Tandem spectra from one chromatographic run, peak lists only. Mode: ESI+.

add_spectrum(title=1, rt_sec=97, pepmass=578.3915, mz_array=np.array([561.3947, 556.4390, 371.2280, 546.3527, 520.3359, 521.4191, 534.2911, 539.4150, 498.3440, 519.3210]), intensity_array=np.array([999, 908, 246, 237, 69, 60, 51, 48, 34, 32]))

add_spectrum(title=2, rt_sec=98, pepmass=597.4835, mz_array=np.array([561.3934, 556.4391, 577.3685, 578.3691, 371.2256, 546.3538, 578.3354, 520.3392, 496.3383, 521.4189, 518.3195, 577.4802, 184.0728, 539.4086, 534.2914, 498.3416]), intensity_array=np.array([999, 936, 537, 242, 205, 185, 115, 107, 82, 50, 49, 48, 41, 40, 34, 32]))

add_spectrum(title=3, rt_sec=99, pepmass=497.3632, mz_array=np.array([184.0735, 479.3314, 185.0762, 104.1082, 124.9998, 105.1110, 314.2766, 478.3277, 495.7537]), intensity_array=np.array([999, 315, 210, 127, 45, 39, 36, 33, 32]))

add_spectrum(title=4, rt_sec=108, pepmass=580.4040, mz_array=np.array([522.3533, 184.0723, 580.4053, 504.3421]), intensity_array=np.array([999, 128, 117, 53]))

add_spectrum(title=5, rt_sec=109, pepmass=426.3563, mz_array=np.array([195.1218, 426.3568, 363.3095, 380.3363, 341.2663, 133.0849, 375.3217, 177.1113, 85.0292, 338.2110]), intensity_array=np.array([999, 937, 515, 225, 121, 93, 76, 71, 69, 31]))

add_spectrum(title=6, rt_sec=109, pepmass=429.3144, mz_array=np.array([426.3567, 429.3169, 195.1216, 363.3094, 380.3359, 341.2646, 375.3202, 241.1537]), intensity_array=np.array([999, 720, 470, 332, 147, 82, 54, 35]))

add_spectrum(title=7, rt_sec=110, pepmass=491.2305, mz_array=np.array([468.3880, 283.1745, 429.3170, 426.3558, 451.3654, 363.3102, 435.1720, 195.1224, 177.1118, 133.0853, 380.3367, 229.0024, 239.1490, 341.2639, 183.0416, 367.2804, 491.2375]), intensity_array=np.array([999, 851, 845, 800, 357, 248, 190, 151, 125, 114, 110, 96, 63, 56, 38, 36, 34]))

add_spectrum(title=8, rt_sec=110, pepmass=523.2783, mz_array=np.array([518.3208, 184.0728, 459.2475, 496.3387, 505.3458, 185.0755, 104.1077, 313.2729, 478.3284, 105.1111, 124.9990, 521.6868]), intensity_array=np.array([999, 837, 577, 410, 289, 190, 146, 66, 43, 38, 38, 30]))

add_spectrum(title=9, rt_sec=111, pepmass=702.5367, mz_array=np.array([702.5341, 523.3566, 503.3048, 532.3345, 133.0851, 473.2620, 177.1110, 505.3476, 518.3201, 685.5112, 184.0727, 89.0597, 327.2883, 459.2722, 221.1374, 496.3383, 371.2396]), intensity_array=np.array([999, 213, 149, 88, 47, 29, 25, 22, 15, 14, 13, 11, 10, 8, 8, 8, 7]))

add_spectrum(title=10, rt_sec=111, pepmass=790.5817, mz_array=np.array([746.5600, 702.5335, 790.5868, 547.3291, 503.3045, 591.3558, 133.0852, 523.3572, 177.1104]), intensity_array=np.array([999, 544, 515, 145, 85, 53, 43, 42, 36]))

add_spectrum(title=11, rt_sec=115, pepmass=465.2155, mz_array=np.array([151.0959, 235.1479, 319.2887, 336.3215, 331.1450, 237.1631, 220.1240, 119.0850, 379.2500, 337.2043, 313.1367, 299.1204, 448.3421, 301.2876, 197.0712, 223.1471, 133.0891, 131.0861, 259.0143, 169.1565]), intensity_array=np.array([999, 678, 563, 550, 362, 244, 207, 134, 129, 120, 73, 72, 72, 68, 64, 59, 53, 47, 32, 31]))

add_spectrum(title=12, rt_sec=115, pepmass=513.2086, mz_array=np.array([457.1499, 235.1478, 513.2124, 331.1458, 336.3242, 319.2903, 220.1239, 151.0956, 237.1644, 465.2186, 379.2526, 496.4096, 299.1188, 185.0753, 197.0721, 448.3510, 259.0149, 223.1489, 465.3744, 184.0711, 393.1806, 250.9822]), intensity_array=np.array([999, 419, 345, 207, 182, 169, 140, 105, 87, 84, 63, 61, 55, 46, 45, 36, 35, 35, 34, 34, 33, 32]))

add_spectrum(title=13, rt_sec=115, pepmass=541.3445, mz_array=np.array([457.1508, 513.2126, 513.3572, 235.1470, 331.1452, 336.3202, 319.2913, 513.4250, 219.1715, 496.4044, 393.1799, 237.1609, 465.2143, 506.4302, 220.1237, 184.0727, 379.2513, 524.4332, 505.4195]), intensity_array=np.array([999, 350, 159, 103, 79, 75, 68, 59, 47, 47, 41, 35, 33, 33, 33, 32, 31, 31, 30]))

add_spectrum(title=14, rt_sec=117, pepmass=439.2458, mz_array=np.array([337.2039, 439.2487, 319.1926, 379.2516, 135.0803, 379.2176, 133.0641, 207.1034, 239.1479, 263.1332, 199.1147, 119.0870, 161.1354, 129.0575, 133.1024, 133.0861, 351.2172]), intensity_array=np.array([999, 421, 300, 260, 195, 182, 91, 78, 59, 55, 53, 52, 51, 49, 45, 37, 32]))

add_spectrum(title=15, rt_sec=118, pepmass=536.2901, mz_array=np.array([480.3431, 435.1680, 229.0014, 491.2321, 339.2897, 536.2880, 183.0409, 501.3937]), intensity_array=np.array([999, 371, 124, 89, 68, 58, 45, 32]))

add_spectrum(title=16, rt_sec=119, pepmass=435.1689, mz_array=np.array([435.1694, 229.0008, 183.0366, 117.0099, 165.0300, 147.0170, 165.0447, 57.0732, 135.0220, 215.0825, 71.0520, 53.0432, 55.0555, 218.1245]), intensity_array=np.array([999, 550, 238, 237, 174, 142, 104, 96, 63, 40, 34, 30, 20, 20]))

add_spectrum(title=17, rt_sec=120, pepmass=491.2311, mz_array=np.array([482.4025, 283.1735, 482.3613, 435.1679, 465.3773, 229.0012, 183.0399, 177.1105, 133.0854, 491.2311, 165.0298]), intensity_array=np.array([999, 637, 340, 273, 176, 121, 59, 47, 36, 34, 33]))

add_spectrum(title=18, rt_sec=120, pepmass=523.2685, mz_array=np.array([184.0722, 482.4032, 502.3242, 435.1678, 482.3629, 505.3453, 185.0755, 443.2522, 283.1736, 465.3775, 491.3678, 229.0012, 523.2687, 104.1068, 124.9997, 491.2260, 59.0619, 340.2934, 521.6937]), intensity_array=np.array([999, 653, 559, 357, 331, 311, 265, 264, 220, 115, 114, 101, 99, 98, 62, 40, 39, 38, 38]))

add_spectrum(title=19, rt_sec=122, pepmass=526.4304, mz_array=np.array([526.4305, 327.2014, 510.3545, 184.0730, 133.0857, 509.4039, 177.1115, 492.3438, 89.0608]), intensity_array=np.array([999, 513, 352, 162, 130, 93, 59, 56, 49]))

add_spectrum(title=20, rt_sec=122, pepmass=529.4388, mz_array=np.array([526.4294, 327.2006, 509.4015, 510.3546, 133.0853, 177.1115, 529.4423]), intensity_array=np.array([999, 535, 104, 94, 68, 62, 34]))

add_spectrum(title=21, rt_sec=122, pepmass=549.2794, mz_array=np.array([531.2724, 532.3346, 473.2610, 119.0850, 532.2790, 263.1274, 489.2329, 120.0879, 184.0723, 397.1973, 133.0636, 526.4269, 411.1787, 532.3904, 327.2913, 307.1172, 398.2010, 264.1292, 490.2374, 59.0621]), intensity_array=np.array([999, 979, 595, 361, 217, 161, 152, 121, 119, 106, 99, 84, 76, 60, 50, 44, 41, 38, 37, 30]))

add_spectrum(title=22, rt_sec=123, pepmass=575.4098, mz_array=np.array([575.4086, 531.2708, 532.2751, 532.3335, 548.3060, 549.3085, 548.3671, 473.2603, 549.3675, 397.1978, 263.1245, 532.3797, 490.2343, 184.0741, 489.2319, 526.4291, 398.2033, 412.1875, 529.5910, 119.0856, 411.1775, 433.1549, 530.3524, 264.1304, 307.1186, 327.2876, 510.3500, 531.4559]), intensity_array=np.array([999, 446, 417, 364, 347, 336, 242, 242, 237, 55, 50, 41, 40, 40, 38, 35, 28, 28, 23, 22, 22, 22, 21, 20, 17, 17, 15, 15]))

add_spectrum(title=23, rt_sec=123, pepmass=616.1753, mz_array=np.array([614.4790, 415.2522, 575.4075, 532.3311, 597.4528, 616.1694]), intensity_array=np.array([999, 243, 80, 37, 36, 33]))

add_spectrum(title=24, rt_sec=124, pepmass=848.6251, mz_array=np.array([614.4789, 848.6235, 616.4849, 415.2504, 575.4072, 635.3787, 616.1748, 532.3349, 597.4495, 133.0847, 177.1105]), intensity_array=np.array([999, 894, 250, 200, 101, 94, 92, 60, 47, 43, 34]))

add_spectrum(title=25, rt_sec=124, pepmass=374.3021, mz_array=np.array([352.3201, 374.2979, 335.2902, 137.1305, 151.1494, 317.2865, 135.1179, 183.1327, 193.1602, 159.1175, 133.0999]), intensity_array=np.array([999, 879, 635, 117, 106, 93, 78, 52, 40, 36, 33]))

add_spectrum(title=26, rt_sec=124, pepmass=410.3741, mz_array=np.array([59.0630, 352.3199, 374.3020, 335.2924, 317.2840, 135.1126, 159.1148, 235.2040, 137.0934, 177.1648, 374.3312]), intensity_array=np.array([999, 999, 875, 692, 149, 91, 79, 64, 49, 42, 40]))

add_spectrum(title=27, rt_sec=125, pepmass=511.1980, mz_array=np.array([184.0727, 487.3589, 493.3460, 185.0752, 503.3309, 104.1076, 511.1949, 455.1324, 374.3025, 352.3206, 124.9995, 328.2918, 105.1105, 335.2934]), intensity_array=np.array([999, 708, 354, 231, 213, 188, 151, 65, 58, 53, 49, 40, 39, 34]))

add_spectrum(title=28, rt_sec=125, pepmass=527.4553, mz_array=np.array([511.3563, 328.2038, 327.1996, 133.0852, 184.0726, 493.3445, 516.3606, 510.4051, 457.2890, 177.1109, 487.3585, 185.0744, 511.1982, 134.0891, 510.3507, 89.0608]), intensity_array=np.array([999, 218, 209, 123, 110, 105, 93, 76, 53, 46, 42, 38, 36, 35, 31, 31]))

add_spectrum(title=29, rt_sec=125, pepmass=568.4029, mz_array=np.array([527.4325, 511.3553, 510.3506, 327.2012, 328.2051, 184.0730, 516.3620, 493.3481, 510.4040, 510.1843, 177.1113, 133.0856, 487.3579, 457.2925, 527.1690, 568.4050]), intensity_array=np.array([999, 835, 252, 242, 240, 87, 81, 80, 74, 47, 45, 39, 37, 35, 35, 33]))

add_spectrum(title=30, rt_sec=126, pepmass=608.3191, mz_array=np.array([589.3257, 576.3292, 531.2715, 608.3201, 570.4538]), intensity_array=np.array([999, 285, 223, 115, 40]))

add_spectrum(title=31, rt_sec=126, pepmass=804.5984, mz_array=np.array([589.3251, 804.6002, 576.3293, 531.2705, 608.3191, 591.3531, 133.0851, 570.4534]), intensity_array=np.array([999, 658, 290, 193, 183, 84, 41, 38]))

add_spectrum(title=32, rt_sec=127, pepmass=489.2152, mz_array=np.array([239.1481, 438.3762, 377.0893, 433.1529, 489.2131, 421.3519, 321.0283, 466.4108, 147.0192, 165.0292, 403.3524, 177.1121, 431.3484, 449.3547, 241.0660, 335.1759]), intensity_array=np.array([999, 869, 750, 708, 516, 477, 316, 287, 130, 65, 48, 41, 41, 39, 38, 32]))

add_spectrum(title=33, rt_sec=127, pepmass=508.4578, mz_array=np.array([377.0900, 489.2150, 433.1526, 321.0277, 491.2225, 435.1572, 506.2417, 379.0956, 147.0199, 335.1740, 378.0950, 165.0302, 279.1144, 437.1462, 223.0502, 434.1584, 323.0331, 506.3565, 271.2050, 241.0632]), intensity_array=np.array([999, 701, 617, 433, 177, 115, 110, 109, 82, 72, 67, 64, 42, 40, 37, 35, 33, 33, 32, 32]))

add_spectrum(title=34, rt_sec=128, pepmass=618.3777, mz_array=np.array([618.3770, 553.2549, 88.1131, 547.2682, 512.2023]), intensity_array=np.array([999, 868, 298, 83, 30]))

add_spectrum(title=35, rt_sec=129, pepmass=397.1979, mz_array=np.array([119.0842, 352.3187, 335.2939, 397.1998, 332.2241, 135.0823, 197.1269, 67.0591, 133.0654, 121.1018, 195.1258, 153.0981, 145.1036, 157.0984, 133.0800, 231.0756, 139.1340]), intensity_array=np.array([999, 688, 553, 255, 101, 97, 91, 88, 75, 75, 65, 46, 45, 39, 36, 33, 33]))

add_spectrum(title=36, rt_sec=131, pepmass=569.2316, mz_array=np.array([569.2285, 531.2720, 531.3837, 411.1795, 531.1663, 397.2005, 119.0848]), intensity_array=np.array([999, 724, 178, 37, 36, 36, 22]))

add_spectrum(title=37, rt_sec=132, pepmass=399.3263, mz_array=np.array([195.1214, 377.3245, 394.3526, 177.1110, 133.0846, 151.0959, 377.0887]), intensity_array=np.array([999, 597, 262, 62, 61, 59, 33]))

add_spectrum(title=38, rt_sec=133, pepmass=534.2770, mz_array=np.array([510.3530, 433.1514, 534.2704, 184.0719, 492.3428, 377.0892, 399.3079]), intensity_array=np.array([999, 353, 209, 138, 109, 65, 52]))

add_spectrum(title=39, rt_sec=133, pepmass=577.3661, mz_array=np.array([531.2708, 119.0851, 532.2732, 263.1264, 397.1990, 133.0638, 548.2974, 120.0873, 411.1780, 307.1144, 398.2011]), intensity_array=np.array([999, 363, 283, 198, 114, 105, 102, 76, 66, 38, 30]))

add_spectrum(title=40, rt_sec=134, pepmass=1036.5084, mz_array=np.array([716.5485, 531.2706, 503.3042, 548.2950, 1036.5039, 577.3324, 532.2706]), intensity_array=np.array([999, 359, 185, 174, 102, 74, 37]))

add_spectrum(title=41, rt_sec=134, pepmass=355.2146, mz_array=np.array([302.2435, 331.2127, 313.2044, 295.1956, 302.2121, 302.2773, 331.2440, 161.1330]), intensity_array=np.array([999, 519, 401, 105, 77, 53, 37, 34]))

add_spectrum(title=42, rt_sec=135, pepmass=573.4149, mz_array=np.array([443.3323, 487.3597, 355.2807, 302.2429, 331.2151, 487.2455, 235.1101, 313.2018, 373.2608]), intensity_array=np.array([999, 404, 224, 82, 53, 38, 34, 31, 30]))

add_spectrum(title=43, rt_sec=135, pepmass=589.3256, mz_array=np.array([589.3260, 576.3294, 531.2726, 59.0629, 397.2005, 263.1266, 411.1785, 443.3314, 119.0854]), intensity_array=np.array([999, 231, 152, 140, 22, 20, 11, 10, 9]))

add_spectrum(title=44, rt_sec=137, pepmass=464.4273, mz_array=np.array([331.2133, 313.2025, 415.2836, 373.2622, 355.2522, 355.2149, 373.2235, 88.1122, 336.2215, 295.1959, 464.4343, 371.2457, 374.2598, 345.2255]), intensity_array=np.array([999, 817, 584, 382, 250, 162, 92, 79, 71, 53, 48, 44, 40, 30]))

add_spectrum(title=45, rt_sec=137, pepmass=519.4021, mz_array=np.array([331.2143, 313.2050, 519.3970, 355.2495, 415.3067, 373.2606, 415.2740, 464.3116, 464.3714, 373.2217, 355.2137, 464.4349, 336.2169, 345.2322, 460.2500, 415.2234, 239.1613, 415.2839, 396.2709, 433.3108, 413.2894, 171.1359, 396.2433, 447.3385, 459.2181, 295.1871, 371.2431, 401.3386]), intensity_array=np.array([999, 670, 641, 585, 533, 472, 393, 337, 170, 164, 140, 127, 115, 113, 112, 109, 100, 94, 77, 74, 70, 69, 68, 66, 64, 61, 55, 54]))

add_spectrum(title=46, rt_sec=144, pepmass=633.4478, mz_array=np.array([633.4476, 531.2697, 546.3510, 540.4443, 487.2763, 575.4622, 546.4042, 548.3591, 548.2970, 593.4732, 397.1997, 557.4513, 523.4222, 610.4986, 489.2799, 327.2266, 610.3687, 263.1266, 411.1713]), intensity_array=np.array([999, 517, 338, 211, 135, 90, 72, 67, 53, 49, 41, 27, 24, 24, 19, 19, 18, 18, 17]))

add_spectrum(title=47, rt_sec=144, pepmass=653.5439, mz_array=np.array([633.4487, 531.2713, 653.5419, 546.3489, 540.4464, 59.0626, 487.2760, 546.4047]), intensity_array=np.array([999, 283, 240, 168, 106, 102, 55, 50]))

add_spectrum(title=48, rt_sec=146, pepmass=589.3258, mz_array=np.array([589.3245, 531.2719, 576.3289, 577.4795, 577.3341, 59.0622, 532.2753, 559.4698, 397.1978, 263.1249, 576.4660, 339.2213, 541.4587, 307.1152, 411.1787, 576.4043, 523.4566, 381.2646, 412.1794, 264.1293, 398.2010, 391.3607, 546.3624, 587.4413, 577.4067, 279.2329]), intensity_array=np.array([999, 566, 509, 506, 310, 269, 242, 128, 80, 77, 62, 37, 36, 35, 35, 28, 27, 27, 26, 24, 22, 22, 20, 19, 18, 17]))

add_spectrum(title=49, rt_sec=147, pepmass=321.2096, mz_array=np.array([300.2885, 321.2105, 283.1755, 56.9659]), intensity_array=np.array([999, 889, 588, 59]))

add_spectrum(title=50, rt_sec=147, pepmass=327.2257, mz_array=np.array([327.2270, 300.2889, 321.2495, 137.0223, 265.1757]), intensity_array=np.array([999, 420, 287, 62, 58]))

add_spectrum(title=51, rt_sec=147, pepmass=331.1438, mz_array=np.array([327.2243, 300.2832, 220.1233, 331.1458, 149.0303, 327.0742, 235.1402, 233.0355, 131.0825, 205.0997]), intensity_array=np.array([999, 312, 246, 136, 117, 97, 66, 65, 49, 31]))

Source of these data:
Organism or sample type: Homo sapiens
Material: plasma
Data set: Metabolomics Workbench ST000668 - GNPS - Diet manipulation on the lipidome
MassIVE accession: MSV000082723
